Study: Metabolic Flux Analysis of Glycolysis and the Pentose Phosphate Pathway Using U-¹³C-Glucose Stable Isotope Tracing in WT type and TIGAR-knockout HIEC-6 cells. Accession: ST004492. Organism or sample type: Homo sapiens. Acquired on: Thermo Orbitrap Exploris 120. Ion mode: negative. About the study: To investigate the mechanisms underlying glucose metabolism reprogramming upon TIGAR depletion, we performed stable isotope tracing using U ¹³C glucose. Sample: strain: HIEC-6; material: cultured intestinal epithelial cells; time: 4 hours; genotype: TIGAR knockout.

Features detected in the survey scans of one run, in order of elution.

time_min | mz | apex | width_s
0.02 | 136.892 | 1.4e6 | 2
0.03 | 168.989 | 9.2e5 | 1
0.04 | 141.017 | 1.1e6 | 1
0.05 | 168.989 | 9.5e5 | 3
0.06 | 73.029 | 3.2e5 | 2
0.06 | 132.900 | 2.2e5 | 8
0.08 | 141.017 | 1.2e6 | 2
0.09 | 114.949 | 2.8e5 | 10
0.10 | 73.029 | 3.1e5 | 2
0.10 | 85.004 | 2.4e5 | 3
0.10 | 168.989 | 8.5e5 | 4
0.11 | 141.017 | 1.2e6 | 3
0.13 | 73.029 | 3.1e5 | 2
0.14 | 135.895 | 4.0e5 | 1
0.14 | 92.928 | 2.4e5 | 6
0.14 | 190.859 | 2.1e5 | 12
0.15 | 168.989 | 8.4e5 | 2
0.15 | 119.947 | 4.3e5 | 3
0.16 | 136.892 | 1.2e6 | 5
0.16 | 73.029 | 3.2e5 | 3
0.18 | 135.895 | 5.1e5 | 7
0.18 | 121.944 | 1.7e5 | 18
0.19 | 141.017 | 1.1e6 | 4
0.19 | 161.914 | 2.9e5 | 4
0.20 | 136.892 | 1.3e6 | 1
0.20 | 114.949 | 2.7e5 | 4
0.20 | 73.029 | 3.1e5 | 2
0.21 | 119.947 | 4.3e5 | 3
0.21 | 85.004 | 2.7e5 | 8
0.22 | 161.914 | 2.6e5 | 3
0.23 | 158.939 | 1.8e6 | 4
0.23 | 114.934 | 5.0e5 | 1
0.23 | 136.892 | 1.3e6 | 5
0.23 | 92.928 | 2.5e5 | 3
0.24 | 119.947 | 4.3e5 | 1
0.24 | 73.029 | 2.9e5 | 2
0.24 | 141.017 | 1.2e6 | 3
0.25 | 119.947 | 4.7e5 | 4
0.26 | 194.906 | 1.7e6 | 13
0.28 | 141.017 | 1.1e6 | 3
0.28 | 119.947 | 4.3e5 | 2
0.28 | 73.029 | 3.2e5 | 2
0.29 | 172.958 | 1.8e5 | 5
0.30 | 146.966 | 7.4e5 | 13
0.31 | 92.928 | 2.5e5 | 4
0.31 | 154.947 | 2.3e5 | 5
0.34 | 141.017 | 1.4e6 | 5
0.34 | 163.840 | 1.2e6 | 3
0.34 | 407.295 | 3.8e5 | 2
0.34 | 409.311 | 3.6e5 | 2
0.34 | 655.422 | 1.7e5 | 2
0.34 | 407.247 | 1.7e5 | 2
0.34 | 135.895 | 1.2e6 | 5
0.34 | 433.140 | 1.1e6 | 2
0.34 | 343.170 | 1.1e6 | 2
0.34 | 132.900 | 5.6e5 | 6
0.34 | 443.247 | 5.3e5 | 2
0.34 | 567.286 | 4.2e5 | 2
0.34 | 293.175 | 4.0e5 | 1
0.34 | 602.154 | 3.1e5 | 1
0.34 | 242.176 | 3.0e5 | 3
0.34 | 190.859 | 2.9e5 | 2
0.34 | 529.120 | 2.7e5 | 2
0.34 | 661.439 | 2.5e5 | 2
0.34 | 149.010 | 2.4e5 | 2
0.34 | 192.856 | 2.3e5 | 2
0.34 | 115.921 | 1.7e5 | 20
0.34 | 860.535 | 1.2e6 | 2
0.34 | 573.208 | 7.7e5 | 2
0.34 | 848.535 | 7.5e5 | 2
0.34 | 585.208 | 6.9e5 | 2
0.34 | 555.286 | 5.6e5 | 1
0.34 | 167.834 | 4.3e5 | 2
0.34 | 843.518 | 4.2e5 | 3
0.34 | 161.914 | 3.3e5 | 3
0.34 | 381.247 | 2.2e5 | 2
0.34 | 604.151 | 2.1e5 | 1
0.34 | 465.304 | 1.7e5 | 2
0.35 | 205.160 | 1.2e6 | 2
0.35 | 819.518 | 1.2e6 | 3
0.35 | 301.166 | 1.0e6 | 2
0.35 | 114.934 | 9.5e5 | 3
0.35 | 277.166 | 9.0e5 | 2
0.35 | 841.502 | 8.6e5 | 3
0.35 | 454.195 | 7.9e5 | 2
0.35 | 839.487 | 7.7e5 | 3
0.35 | 410.222 | 7.0e5 | 2
0.35 | 91.022 | 5.3e5 | 2
0.35 | 413.197 | 5.2e5 | 2
0.35 | 118.927 | 4.9e5 | 9
0.35 | 393.278 | 4.4e5 | 2
0.35 | 482.226 | 4.2e5 | 2
0.35 | 297.047 | 3.4e5 | 3
0.35 | 146.863 | 2.6e5 | 4
0.35 | 191.984 | 2.5e5 | 11
0.35 | 507.288 | 2.4e5 | 2
0.35 | 570.260 | 2.0e5 | 2
0.35 | 233.155 | 9.0e5 | 2
0.35 | 434.266 | 6.9e5 | 2
0.35 | 427.200 | 6.8e5 | 2
0.35 | 114.949 | 4.5e5 | 7
0.35 | 817.503 | 4.0e5 | 3
0.35 | 449.174 | 3.9e5 | 2
0.35 | 367.231 | 3.0e5 | 2
0.35 | 421.226 | 2.3e5 | 2
0.35 | 321.211 | 2.2e5 | 2
0.36 | 250.145 | 1.3e6 | 2
0.36 | 311.296 | 1.1e6 | 2
0.36 | 337.311 | 1.1e6 | 2
0.36 | 404.150 | 7.6e5 | 2
0.36 | 365.342 | 6.4e5 | 2
0.36 | 641.573 | 5.6e5 | 2
0.36 | 383.190 | 4.5e5 | 2
0.36 | 73.029 | 4.4e5 | 17
0.36 | 355.264 | 4.1e5 | 3
0.36 | 513.122 | 3.1e5 | 1
0.36 | 219.175 | 2.7e5 | 3
0.36 | 475.262 | 2.5e5 | 2
0.36 | 367.358 | 2.5e5 | 2
0.36 | 335.296 | 2.4e5 | 1
0.36 | 447.270 | 2.3e5 | 2
0.36 | 240.059 | 2.1e5 | 5
0.36 | 309.280 | 1.8e6 | 2
0.36 | 613.541 | 1.6e6 | 2
0.36 | 239.060 | 1.4e6 | 4
0.36 | 307.264 | 1.0e6 | 3
0.36 | 658.517 | 9.3e5 | 2
0.36 | 224.028 | 9.2e5 | 6
0.36 | 295.264 | 6.5e5 | 3
0.36 | 297.280 | 6.1e5 | 2
0.36 | 697.468 | 5.3e5 | 2
0.36 | 221.155 | 4.8e5 | 2
0.36 | 407.187 | 4.0e5 | 1
0.36 | 465.289 | 3.7e5 | 2
0.36 | 395.244 | 3.6e5 | 2
0.36 | 611.526 | 3.6e5 | 1
0.36 | 381.232 | 3.5e5 | 2
0.36 | 656.501 | 3.4e5 | 2
0.36 | 333.280 | 3.2e5 | 2
0.36 | 460.224 | 3.1e5 | 1
0.36 | 70.816 | 2.8e5 | 1
0.36 | 357.280 | 2.6e5 | 1
0.36 | 201.025 | 2.5e5 | 8
0.36 | 421.203 | 1.9e5 | 1
0.37 | 209.155 | 1.1e6 | 3
0.37 | 211.134 | 1.0e6 | 2
0.37 | 299.309 | 9.6e5 | 3
0.37 | 331.264 | 5.6e5 | 3
0.37 | 459.226 | 4.2e5 | 2
0.37 | 212.075 | 3.4e5 | 5
0.37 | 381.241 | 3.1e5 | 2
0.37 | 433.215 | 2.6e5 | 3
0.37 | 695.453 | 2.4e5 | 2
0.37 | 154.064 | 2.4e5 | 2
0.37 | 844.521 | 2.3e5 | 2
0.37 | 791.486 | 2.2e5 | 3
0.37 | 489.325 | 2.2e5 | 2
0.37 | 297.302 | 1.2e6 | 3
0.37 | 867.595 | 9.9e5 | 4
0.37 | 630.485 | 9.4e5 | 3
0.37 | 295.296 | 8.8e5 | 2
0.37 | 892.607 | 7.1e5 | 3
0.37 | 890.592 | 6.1e5 | 4
0.37 | 353.200 | 5.9e5 | 3
0.37 | 432.192 | 4.5e5 | 4
0.37 | 373.045 | 2.7e5 | 3
0.37 | 409.236 | 2.5e5 | 2
0.37 | 291.282 | 2.4e5 | 2
0.37 | 589.518 | 2.3e5 | 1
0.37 | 822.565 | 1.9e5 | 2
0.37 | 379.225 | 1.8e5 | 1
0.38 | 155.027 | 1.7e6 | 1
0.38 | 585.510 | 1.0e6 | 2
0.38 | 842.592 | 1.0e6 | 4
0.38 | 341.270 | 9.2e5 | 3
0.38 | 669.437 | 7.3e5 | 2
0.38 | 289.087 | 7.0e5 | 2
0.38 | 561.487 | 6.2e5 | 3
0.38 | 353.210 | 5.2e5 | 3
0.38 | 157.024 | 4.6e5 | 1
0.38 | 559.471 | 4.5e5 | 2
0.38 | 824.581 | 3.8e5 | 3
0.38 | 852.612 | 3.5e5 | 3
0.38 | 607.089 | 2.7e5 | 4
0.38 | 136.893 | 2.2e5 | 4
0.38 | 167.144 | 2.1e5 | 2
0.38 | 269.280 | 1.0e6 | 3
0.38 | 450.359 | 1.0e6 | 2
0.38 | 865.579 | 8.1e5 | 3
0.38 | 422.328 | 5.4e5 | 3
0.38 | 839.563 | 5.0e5 | 3
0.38 | 137.892 | 4.5e5 | 4
0.38 | 847.618 | 4.0e5 | 4
0.38 | 862.560 | 3.8e5 | 3
0.38 | 355.158 | 3.6e5 | 4
0.38 | 836.544 | 2.6e5 | 4
0.38 | 848.582 | 2.5e5 | 2
0.38 | 312.167 | 2.3e5 | 3
0.38 | 171.103 | 2.1e5 | 5
0.38 | 249.150 | 1.6e6 | 2
0.38 | 840.576 | 1.6e6 | 4
0.38 | 309.174 | 8.7e5 | 3
0.38 | 184.984 | 7.8e5 | 1
0.38 | 768.519 | 7.7e5 | 3
0.38 | 793.570 | 7.4e5 | 5
0.38 | 794.533 | 6.6e5 | 3
0.38 | 357.150 | 5.2e5 | 4
0.38 | 200.012 | 5.0e5 | 2
0.38 | 821.601 | 4.6e5 | 4
0.38 | 802.560 | 3.7e5 | 4
0.38 | 293.289 | 3.5e5 | 3
0.38 | 364.255 | 3.5e5 | 3
0.38 | 120.032 | 3.3e5 | 4
0.38 | 397.226 | 2.7e5 | 4
0.38 | 263.251 | 2.6e5 | 3
0.38 | 827.594 | 2.4e5 | 2
0.38 | 461.294 | 2.2e5 | 3
0.39 | 788.545 | 1.3e6 | 4
0.39 | 277.217 | 1.1e6 | 3
0.39 | 271.287 | 1.0e6 | 2
0.39 | 748.529 | 9.1e5 | 4
0.39 | 868.608 | 8.7e5 | 4
0.39 | 788.523 | 7.8e5 | 4
0.39 | 762.529 | 7.5e5 | 4
0.39 | 814.561 | 7.2e5 | 4
0.39 | 722.513 | 6.7e5 | 4
0.39 | 267.273 | 5.5e5 | 3
0.39 | 843.592 | 5.0e5 | 4
0.39 | 158.061 | 4.8e5 | 2
0.39 | 850.596 | 4.6e5 | 3
0.39 | 197.155 | 4.5e5 | 11
0.39 | 419.239 | 3.7e5 | 3
0.39 | 278.221 | 3.6e5 | 2
0.39 | 193.087 | 3.3e5 | 3
0.39 | 489.213 | 3.3e5 | 4
0.39 | 774.545 | 3.3e5 | 3
0.39 | 776.544 | 3.2e5 | 2
0.39 | 266.261 | 3.1e5 | 2
0.39 | 411.239 | 3.1e5 | 3
0.39 | 388.253 | 2.4e5 | 2
0.39 | 799.561 | 2.2e5 | 2
0.39 | 852.576 | 2.0e5 | 2
0.39 | 746.513 | 1.2e6 | 3
0.39 | 864.576 | 1.2e6 | 4
0.39 | 201.071 | 1.1e6 | 4
0.39 | 838.560 | 9.2e5 | 4
0.39 | 267.264 | 9.1e5 | 3
0.39 | 772.528 | 8.9e5 | 3
0.39 | 251.202 | 7.8e5 | 3
0.39 | 533.455 | 7.4e5 | 3
0.39 | 203.082 | 6.2e5 | 4
0.39 | 815.563 | 6.1e5 | 2
0.39 | 812.544 | 3.8e5 | 4
0.39 | 786.529 | 3.8e5 | 2
0.39 | 431.195 | 3.7e5 | 3
0.39 | 312.254 | 3.7e5 | 2
0.39 | 268.277 | 3.2e5 | 2
0.39 | 100.934 | 3.0e5 | 2
0.39 | 141.924 | 2.7e5 | 1
0.39 | 270.283 | 2.3e5 | 3
0.40 | 269.271 | 9.7e5 | 3
0.40 | 771.538 | 8.1e5 | 4
0.40 | 165.041 | 7.2e5 | 1
0.40 | 149.061 | 6.1e5 | 4
0.40 | 277.145 | 4.8e5 | 2
0.40 | 762.508 | 4.6e5 | 4
0.40 | 830.592 | 4.4e5 | 2
0.40 | 720.518 | 3.4e5 | 3
0.40 | 252.205 | 2.9e5 | 1
0.40 | 556.268 | 2.9e5 | 3
0.40 | 423.331 | 1.9e5 | 2
0.40 | 718.482 | 1.7e5 | 3
0.40 | 90.955 | 1.7e5 | 3
0.40 | 354.247 | 1.7e6 | 3
0.40 | 356.263 | 1.2e6 | 3
0.40 | 690.450 | 9.2e5 | 4
0.40 | 299.026 | 5.4e5 | 1
0.40 | 720.497 | 4.8e5 | 3
0.40 | 239.202 | 4.5e5 | 2
0.40 | 796.549 | 4.2e5 | 4
0.40 | 239.242 | 3.7e5 | 2
0.40 | 335.221 | 3.4e5 | 2
0.40 | 697.391 | 3.3e5 | 2
0.40 | 445.187 | 2.8e5 | 4
0.40 | 343.228 | 2.8e5 | 2
0.40 | 300.263 | 2.6e5 | 3
0.40 | 803.563 | 2.4e5 | 3
0.40 | 323.221 | 2.3e5 | 2
0.40 | 237.235 | 2.3e5 | 2
0.40 | 433.332 | 1.9e5 | 3
0.41 | 817.580 | 1.7e6 | 4
0.41 | 365.139 | 1.5e6 | 3
0.41 | 249.186 | 1.0e6 | 2
0.41 | 225.186 | 8.1e5 | 2
0.41 | 722.534 | 7.4e5 | 4
0.41 | 764.544 | 7.1e5 | 4
0.41 | 764.523 | 6.7e5 | 5
0.41 | 804.576 | 5.6e5 | 5
0.41 | 283.110 | 5.5e5 | 2
0.41 | 309.205 | 5.2e5 | 3
0.41 | 329.235 | 4.3e5 | 3
0.41 | 664.435 | 3.8e5 | 4
0.41 | 319.228 | 3.4e5 | 4
0.41 | 298.130 | 3.4e5 | 16
0.41 | 742.539 | 3.2e5 | 4
0.41 | 293.212 | 2.5e5 | 3
0.41 | 323.169 | 2.5e5 | 3
0.41 | 358.242 | 2.3e5 | 4
0.41 | 716.522 | 2.2e5 | 3
0.41 | 801.576 | 1.9e5 | 2
0.41 | 692.466 | 1.8e5 | 4
0.41 | 155.071 | 1.7e5 | 2
0.41 | 666.450 | 1.6e6 | 4
0.41 | 213.186 | 1.5e6 | 3
0.41 | 747.517 | 5.9e5 | 4
0.41 | 748.549 | 3.7e5 | 3
0.41 | 115.921 | 1.9e5 | 4
0.42 | 135.045 | 1.3e6 | 1
0.42 | 299.259 | 1.1e6 | 4
0.42 | 295.228 | 8.6e5 | 3
0.42 | 144.045 | 5.2e5 | 1
0.42 | 317.212 | 2.6e5 | 4
0.42 | 736.493 | 1.9e5 | 2
0.42 | 150.002 | 1.7e5 | 1
0.42 | 328.231 | 1.7e6 | 4
0.42 | 195.139 | 1.4e6 | 2
0.42 | 239.129 | 1.1e6 | 2
0.42 | 197.020 | 3.1e5 | 1
0.42 | 136.017 | 2.3e5 | 1
0.43 | 269.212 | 1.4e6 | 4
0.43 | 168.989 | 1.2e6 | 23
0.43 | 151.040 | 4.6e5 | 2
0.43 | 207.139 | 3.1e5 | 4
0.43 | 235.170 | 2.3e5 | 2
0.43 | 281.173 | 2.3e5 | 2
0.43 | 255.197 | 2.2e5 | 2
0.43 | 248.973 | 2.2e5 | 4
0.43 | 283.228 | 2.1e5 | 3
0.43 | 345.243 | 1.9e5 | 3
0.43 | 708.446 | 1.8e5 | 3
0.43 | 138.020 | 1.3e6 | 1
0.43 | 160.936 | 1.0e6 | 2
0.43 | 314.216 | 4.2e5 | 4
0.43 | 277.181 | 2.1e5 | 4
0.43 | 481.164 | 2.1e5 | 4
0.43 | 224.056 | 1.8e5 | 2
0.43 | 734.461 | 1.7e5 | 2
0.43 | 311.223 | 2.2e5 | 5
0.44 | 271.228 | 1.4e6 | 4
0.44 | 263.165 | 2.4e5 | 2
0.44 | 185.155 | 1.3e6 | 2
0.44 | 225.072 | 4.9e5 | 2
0.45 | 369.056 | 5.8e5 | 2
0.45 | 313.239 | 2.3e5 | 7
0.45 | 183.139 | 1.9e5 | 5
0.45 | 761.582 | 1.0e6 | 5
0.45 | 194.906 | 6.5e5 | 2
0.45 | 241.181 | 1.8e5 | 2
0.46 | 277.145 | 7.9e5 | 2
0.46 | 759.566 | 7.2e5 | 5
0.46 | 84.991 | 3.1e5 | 2
0.46 | 353.049 | 1.4e6 | 2
0.46 | 230.997 | 7.9e5 | 1
0.46 | 273.127 | 7.0e5 | 5
0.46 | 733.550 | 5.2e5 | 4
0.46 | 630.341 | 4.5e5 | 5
0.46 | 608.357 | 2.7e5 | 4
0.47 | 183.005 | 1.1e6 | 1
0.47 | 251.165 | 8.4e5 | 2
0.47 | 201.023 | 2.6e5 | 1
0.47 | 87.003 | 1.8e5 | 1
0.47 | 241.073 | 6.5e5 | 2
0.48 | 165.837 | 2.8e5 | 5
0.48 | 163.840 | 2.5e5 | 6
0.48 | 236.096 | 1.9e5 | 2
0.48 | 194.906 | 9.4e5 | 2
0.48 | 162.982 | 6.9e5 | 1
0.48 | 236.105 | 9.8e5 | 2
0.48 | 221.155 | 5.6e5 | 3
0.49 | 117.929 | 1.2e6 | 4
0.49 | 554.289 | 9.9e5 | 5
0.49 | 225.008 | 2.6e5 | 2
0.50 | 309.170 | 2.7e5 | 4
0.50 | 98.949 | 2.7e5 | 1
0.50 | 161.936 | 2.3e5 | 26
0.50 | 99.009 | 2.2e5 | 2
0.50 | 194.906 | 1.0e6 | 3
0.50 | 239.126 | 5.4e5 | 2
0.50 | 472.219 | 2.5e5 | 3
0.51 | 414.213 | 9.6e5 | 3
0.51 | 238.913 | 3.9e5 | 7
0.51 | 555.293 | 3.3e5 | 5
0.51 | 834.529 | 5.2e5 | 5
0.51 | 506.289 | 4.8e5 | 5
0.51 | 836.545 | 2.4e5 | 5
0.51 | 608.394 | 2.1e5 | 4
0.51 | 159.056 | 2.1e5 | 1
0.52 | 269.139 | 5.4e5 | 3
0.52 | 213.150 | 2.9e5 | 2
0.52 | 172.040 | 2.7e5 | 1
